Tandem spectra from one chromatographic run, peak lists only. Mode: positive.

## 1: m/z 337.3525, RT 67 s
idx,m/z,intensity
1,115.0922,4
2,143.0369,29
3,189.0568,69
4,189.9922,8
5,205.1024,100
6,206.0667,16
7,221.0595,10
8,231.0556,30
9,232.0730,4
10,249.0283,24
11,249.9957,4
12,267.0457,60
13,268.0492,9

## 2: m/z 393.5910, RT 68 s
idx,m/z,intensity
1,150.0371,5
2,171.0781,5
3,197.1657,7
4,199.0626,5
5,211.1670,9
6,213.0754,5
7,224.0941,5
8,227.1606,9
9,229.1236,5
10,241.1517,4
11,251.2124,7
12,253.2106,6
13,255.1844,4
14,265.1310,6
15,267.1307,20
16,268.1479,100
17,269.1329,42
18,283.2370,6
19,292.2095,6
20,293.0536,3
21,297.3072,4
22,309.1662,11
23,323.2041,5
24,333.0555,4
25,335.2638,14
26,336.2588,4
27,353.8354,4
28,372.6957,4
29,374.1428,4
30,374.8638,5
31,375.2383,16
32,376.3152,15
33,377.0037,4
34,377.3122,6
35,378.1646,4
36,390.4309,3

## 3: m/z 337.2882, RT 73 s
idx,m/z,intensity
1,143.0189,25
2,144.0220,4
3,189.0431,63
4,190.0236,13
5,193.0968,3
6,203.0541,6
7,205.0849,100
8,206.0770,19
9,221.0591,13
10,231.0691,36
11,249.0497,22
12,250.0623,6
13,267.0523,87
14,268.0416,12
15,319.1796,4

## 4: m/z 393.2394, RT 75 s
idx,m/z,intensity
1,122.0376,4
2,149.9491,6
3,169.1912,4
4,173.0120,4
5,199.1223,9
6,211.2040,11
7,224.0612,5
8,238.9592,5
9,249.0450,3
10,251.1780,21
11,252.1406,5
12,253.1461,6
13,261.2405,4
14,265.1097,4
15,267.1880,25
16,268.1521,100
17,269.1530,56
18,270.3148,5
19,278.9605,4
20,279.9990,5
21,290.1133,4
22,292.2406,5
23,298.1985,5
24,309.2053,4
25,310.1355,5
26,319.2281,6
27,329.1107,7
28,335.2128,16
29,336.2476,5
30,348.0187,3
31,363.1214,4
32,375.0880,4
33,375.2948,11
34,376.3134,19
35,377.2425,6
36,377.4583,4

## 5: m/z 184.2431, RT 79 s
idx,m/z,intensity
1,124.1532,8
2,125.1157,4
3,128.1009,37
4,142.0909,100
5,166.0620,12

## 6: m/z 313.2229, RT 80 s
idx,m/z,intensity
1,124.0843,28
2,139.9857,26
3,164.1157,29
4,164.9909,40
5,173.1855,34
6,177.0439,47
7,183.9861,55
8,187.1439,38
9,200.0218,36
10,205.8656,41
11,218.2417,31
12,225.0217,42
13,228.0218,33
14,230.0844,32
15,238.7971,37
16,239.1405,29
17,240.9279,27
18,249.2129,25
19,251.0520,32
20,252.0551,28
21,257.2509,84
22,268.0756,39
23,268.9279,47
24,270.9281,56
25,279.0395,36
26,280.9664,30
27,283.8658,34
28,292.9280,64
29,293.8669,27
30,294.0894,69
31,294.9685,91
32,295.8705,100
33,296.0879,86
34,296.3256,57
35,296.9752,25
36,302.1783,38

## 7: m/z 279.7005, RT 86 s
idx,m/z,intensity
1,134.0839,7
2,135.0585,10
3,147.1150,49
4,149.0337,8
5,168.0842,16
6,175.1121,6
7,177.0695,14
8,179.2094,10
9,180.0197,16
10,182.9875,8
11,195.0175,9
12,201.0732,9
13,205.0953,27
14,214.9909,6
15,215.2121,17
16,219.0415,100
17,220.0672,9
18,233.1947,9
19,233.9284,7
20,234.9149,21
21,235.7715,7
22,238.9675,9
23,243.2160,13
24,245.2632,15
25,251.0302,11
26,251.9560,7
27,256.8280,6
28,257.2736,8
29,257.9295,11
30,259.9888,25
31,261.2018,31
32,261.9752,16
33,263.1301,20
34,263.8341,7
35,264.1425,10
36,266.0746,15

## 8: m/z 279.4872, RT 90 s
idx,m/z,intensity
1,114.0422,17
2,121.1155,19
3,123.1156,23
4,128.1154,33
5,131.0524,37
6,134.1468,18
7,146.0531,19
8,147.0593,81
9,149.0033,24
10,151.1436,39
11,152.9903,27
12,165.2126,29
13,176.8974,47
14,180.0197,35
15,183.1468,24
16,189.1468,23
17,191.1156,25
18,196.2090,33
19,202.1157,17
20,208.0532,26
21,209.1725,20
22,209.8655,19
23,210.1197,30
24,214.9594,16
25,219.1304,93
26,222.1309,24
27,235.9820,38
28,243.1096,66
29,245.1003,47
30,248.1338,58
31,250.2481,24
32,250.9918,33
33,259.2415,29
34,259.9481,100
35,262.2014,48
36,264.0114,42

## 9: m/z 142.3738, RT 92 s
idx,m/z,intensity
1,115.0531,60
2,123.1133,16
3,125.1174,84
4,131.9904,100

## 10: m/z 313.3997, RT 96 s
idx,m/z,intensity
1,103.1172,27
2,109.1476,98
3,119.1155,19
4,123.1387,22
5,125.1468,36
6,134.1471,26
7,135.1153,22
8,137.1145,19
9,152.1663,26
10,165.2165,48
11,173.1469,23
12,200.0530,21
13,204.9026,40
14,214.2406,28
15,219.1158,19
16,239.0182,37
17,239.2053,20
18,248.9661,31
19,249.9904,23
20,254.0026,92
21,255.7718,23
22,257.2297,100
23,267.7090,23
24,268.0859,23
25,269.0334,20
26,269.3080,47
27,272.8353,18
28,274.8972,19
29,282.1537,29
30,283.1179,26
31,290.8348,23
32,293.9372,25
33,295.0546,45
34,295.9255,18
35,297.3028,21
36,303.2125,31

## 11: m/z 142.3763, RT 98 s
idx,m/z,intensity
1,114.0527,15
2,114.9592,14
3,123.0907,100
4,124.1466,10

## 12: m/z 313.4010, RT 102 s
idx,m/z,intensity
1,123.1189,75
2,125.0757,34
3,145.0632,14
4,157.1158,30
5,165.1447,25
6,166.1452,25
7,169.0216,18
8,177.0527,16
9,178.2075,20
10,178.8033,21
11,187.0534,25
12,198.1463,14
13,200.1489,18
14,204.2093,22
15,209.2095,13
16,211.0841,19
17,223.8685,26
18,226.0896,13
19,227.9843,30
20,237.1155,14
21,239.1363,18
22,245.3033,19
23,251.9905,31
24,253.9221,99
25,254.9599,14
26,257.1466,100
27,275.1786,24
28,279.1777,16
29,282.9324,29
30,285.9921,34
31,286.8959,21
32,293.9256,36
33,295.0773,16
34,296.2306,50
35,298.0532,24
36,298.8654,27

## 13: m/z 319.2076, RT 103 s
idx,m/z,intensity
1,176.0216,4
2,181.0884,4
3,201.0877,7
4,205.0652,3
5,209.0582,4
6,211.0306,32
7,219.0170,7
8,247.0697,5
9,264.9414,7
10,265.1883,4
11,265.9595,4
12,267.1561,3
13,282.8356,5
14,283.0891,20
15,291.1428,4
16,300.1834,4
17,301.0629,100
18,302.0845,31

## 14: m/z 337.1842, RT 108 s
idx,m/z,intensity
1,115.1243,5
2,143.0505,27
3,189.0140,70
4,190.0618,10
5,193.1444,4
6,203.0800,4
7,205.0797,100
8,206.0676,14
9,221.0871,14
10,231.0564,27
11,232.1476,5
12,237.0433,3
13,249.0627,32
14,250.1180,7
15,267.0460,91
16,268.0957,14

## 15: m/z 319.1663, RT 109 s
idx,m/z,intensity
1,146.0532,4
2,193.1508,3
3,201.0477,5
4,205.0751,5
5,211.0475,40
6,212.0417,7
7,231.0082,6
8,237.0061,3
9,241.0133,4
10,245.9593,5
11,246.9716,7
12,251.2403,3
13,257.2042,4
14,261.9290,5
15,265.1014,7
16,267.0498,8
17,283.0518,42
18,283.1740,7
19,284.0206,3
20,286.9922,3
21,287.9865,4
22,295.7619,3
23,297.8216,4
24,298.2979,3
25,299.2256,7
26,300.0058,7
27,301.0567,100
28,302.1405,29

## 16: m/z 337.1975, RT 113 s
idx,m/z,intensity
1,115.0918,6
2,143.0721,28
3,144.1460,4
4,189.0331,63
5,190.0258,7
6,193.1297,3
7,205.0813,100
8,206.0906,16
9,221.0861,13
10,231.0471,22
11,232.0389,3
12,249.0572,33
13,267.0701,76
14,268.0675,9
15,318.0762,3
16,319.1563,5

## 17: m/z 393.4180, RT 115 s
idx,m/z,intensity
1,149.0492,5
2,157.1566,5
3,184.9916,4
4,195.0647,5
5,199.0413,8
6,211.1398,7
7,213.1076,10
8,225.1895,7
9,227.1269,16
10,229.0752,7
11,251.1318,20
12,251.9332,10
13,267.1205,23
14,268.1428,100
15,269.1542,37
16,270.1599,18
17,280.1956,4
18,281.1361,4
19,283.2247,7
20,297.1758,6
21,309.2170,8
22,323.2309,6
23,330.9388,7
24,335.1425,9
25,349.0035,6
26,351.8355,5
27,357.0331,7
28,373.7903,4
29,374.1042,5
30,375.2911,13
31,375.7585,5
32,376.3546,13
33,377.1267,5
34,377.3333,11
35,379.9592,4
36,382.2718,6

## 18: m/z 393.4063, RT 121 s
idx,m/z,intensity
1,157.1086,5
2,173.1010,6
3,185.0563,6
4,196.0634,7
5,199.2165,18
6,201.1896,5
7,209.0455,7
8,211.1794,8
9,215.1318,5
10,223.1979,5
11,224.9827,4
12,227.0875,6
13,228.1366,4
14,235.0985,6
15,241.0374,8
16,249.2615,5
17,251.1200,15
18,252.1693,5
19,253.0434,8
20,267.1424,30
21,268.1495,100
22,269.1620,51
23,270.1700,6
24,292.0872,6
25,309.1721,4
26,310.1412,5
27,329.1997,7
28,331.1525,7
29,335.2427,28
30,336.2927,12
31,352.0844,5
32,375.3422,16
33,375.9661,5
34,376.3469,22
35,376.9520,4
36,377.3323,12

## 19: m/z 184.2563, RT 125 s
idx,m/z,intensity
1,111.1182,7
2,119.1142,5
3,123.0715,11
4,124.0659,5
5,128.0928,24
6,137.1304,8
7,142.1006,100
8,147.0198,4
9,165.0966,39
10,166.0784,6

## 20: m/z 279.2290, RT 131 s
idx,m/z,intensity
1,109.1155,19
2,113.0531,32
3,116.1154,12
4,134.1163,12
5,142.0843,17
6,146.0842,20
7,149.0439,37
8,151.9541,14
9,165.0534,23
10,167.0943,20
11,172.1783,18
12,173.1781,26
13,176.1160,16
14,177.1070,23
15,180.0981,32
16,200.7839,31
17,202.1439,44
18,204.8031,23
19,206.8967,11
20,216.1494,21
21,219.0217,91
22,219.9909,27
23,221.8339,18
24,226.1161,23
25,231.9609,14
26,236.2408,27
27,243.2516,20
28,245.1840,68
29,247.0529,30
30,251.7719,15
31,259.1467,17
32,260.9958,39
33,262.0329,59
34,263.1741,100
35,265.0843,27
36,276.8656,14

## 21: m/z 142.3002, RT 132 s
idx,m/z,intensity
1,123.0843,34
2,133.6087,100

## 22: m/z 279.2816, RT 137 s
idx,m/z,intensity
1,135.0169,10
2,135.1508,8
3,147.1120,9
4,148.8770,13
5,149.0792,8
6,150.1151,8
7,151.1526,14
8,165.9906,8
9,176.9285,7
10,177.1184,14
11,180.0476,52
12,189.2028,17
13,190.0527,16
14,199.0218,8
15,200.0531,7
16,203.9594,19
17,205.1473,12
18,206.0124,28
19,209.1155,20
20,216.9278,9
21,217.9793,12
22,219.0905,100
23,219.9400,53
24,233.0844,11
25,233.9912,12
26,236.1149,20
27,239.3032,10
28,243.2032,24
29,244.1154,8
30,251.1160,7
31,259.8772,41
32,261.1123,37
33,262.0528,20
34,262.7711,12
35,263.1265,13
36,277.7399,14

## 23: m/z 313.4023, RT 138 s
idx,m/z,intensity
1,103.1362,22
2,109.1123,25
3,125.1256,23
4,156.1200,25
5,165.0601,15
6,172.2008,11
7,185.0839,22
8,200.1154,11
9,214.0919,20
10,228.9301,36
11,237.2405,28
12,239.9904,14
13,240.2747,27
14,244.8971,22
15,252.9910,12
16,253.8972,45
17,257.2695,50
18,259.2090,18
19,266.9905,14
20,270.1633,31
21,276.8665,13
22,280.0840,17
23,284.9904,33
24,286.9779,38
25,288.7405,11
26,289.0574,15
27,289.7463,15
28,293.9634,33
29,295.1058,19
30,296.0148,21
31,296.2497,100
32,296.8264,14
33,298.9594,11
34,302.0837,12
35,304.8667,40
36,311.1278,48

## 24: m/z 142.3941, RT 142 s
idx,m/z,intensity
1,113.9592,100
2,115.1154,40
3,124.0809,25
4,128.9587,23

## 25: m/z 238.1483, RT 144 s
idx,m/z,intensity
1,118.0454,6
2,120.0677,4
3,127.0302,7
4,135.1246,11
5,138.0381,6
6,149.1154,7
7,152.9910,7
8,159.0218,3
9,161.0591,9
10,170.9284,4
11,176.9603,4
12,177.7812,3
13,180.9594,5
14,189.1469,15
15,191.1617,11
16,201.1501,14
17,206.0170,100
18,208.0648,9
19,208.8934,4
20,213.7739,18
21,218.0438,11
22,219.1421,64
23,219.9918,28
24,220.8756,10
25,221.0838,8

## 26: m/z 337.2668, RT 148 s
idx,m/z,intensity
1,115.1193,8
2,143.0227,21
3,189.0163,72
4,190.0288,9
5,203.0418,3
6,205.0713,100
7,206.0950,17
8,221.0761,15
9,231.0552,23
10,232.0780,4
11,249.0477,21
12,250.0474,5
13,267.0376,91
14,268.0206,12
15,319.1255,3

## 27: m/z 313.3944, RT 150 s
idx,m/z,intensity
1,122.9907,18
2,134.9595,19
3,139.1156,16
4,163.1068,24
5,165.0842,19
6,172.1160,17
7,172.9910,15
8,181.0842,18
9,195.9595,24
10,206.7718,44
11,213.9281,39
12,236.8970,41
13,250.9308,71
14,251.9275,17
15,253.8968,17
16,254.0889,25
17,257.2278,50
18,267.9108,30
19,269.0468,73
20,270.9286,21
21,271.8888,97
22,276.2716,30
23,276.8339,13
24,280.8986,22
25,283.7528,17
26,285.6910,56
27,286.9970,38
28,290.1470,19
29,292.1468,26
30,293.9315,22
31,294.1209,30
32,295.1566,100
33,297.0221,20
34,298.9282,14
35,299.9595,22
36,303.0443,13

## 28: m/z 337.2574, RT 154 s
idx,m/z,intensity
1,115.0229,4
2,143.0528,49
3,144.0634,6
4,189.0268,77
5,190.0253,8
6,205.1094,100
7,206.1097,17
8,221.0619,15
9,222.0354,5
10,231.0492,43
11,249.0483,37
12,250.0107,5
13,267.0513,84
14,268.0544,12
15,301.0396,4

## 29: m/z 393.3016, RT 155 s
idx,m/z,intensity
1,155.1958,4
2,171.0524,4
3,211.1229,8
4,212.1656,5
5,213.1293,7
6,241.0659,7
7,248.9437,4
8,250.0085,5
9,250.7434,5
10,251.1495,10
11,265.0849,5
12,266.1528,7
13,267.1384,20
14,268.1501,100
15,269.1692,38
16,270.1652,4
17,291.2915,7
18,294.2985,4
19,309.2029,5
20,311.0543,5
21,319.1155,4
22,330.0660,5
23,334.3513,4
24,335.3024,12
25,336.3535,11
26,346.7900,5
27,347.8978,4
28,349.2680,8
29,353.0845,4
30,361.2273,4
31,374.4002,4
32,375.2377,18
33,375.8195,9
34,376.3136,21
35,377.2595,9
36,378.2806,4

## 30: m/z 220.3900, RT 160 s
idx,m/z,intensity
1,132.1155,4
2,161.0888,72
3,162.0888,3
4,178.2142,4
5,189.8736,3
6,201.0896,7
7,202.0528,100
8,203.0906,11
9,206.0129,5

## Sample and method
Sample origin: Fungi
Instrument: amaZon X
Preparation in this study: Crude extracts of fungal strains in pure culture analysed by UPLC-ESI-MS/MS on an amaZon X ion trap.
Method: UPLC-ESI-MS/MS, amaZon X
Material: crude extract of pure fungal culture
Setting: root endosphere isolate
Study: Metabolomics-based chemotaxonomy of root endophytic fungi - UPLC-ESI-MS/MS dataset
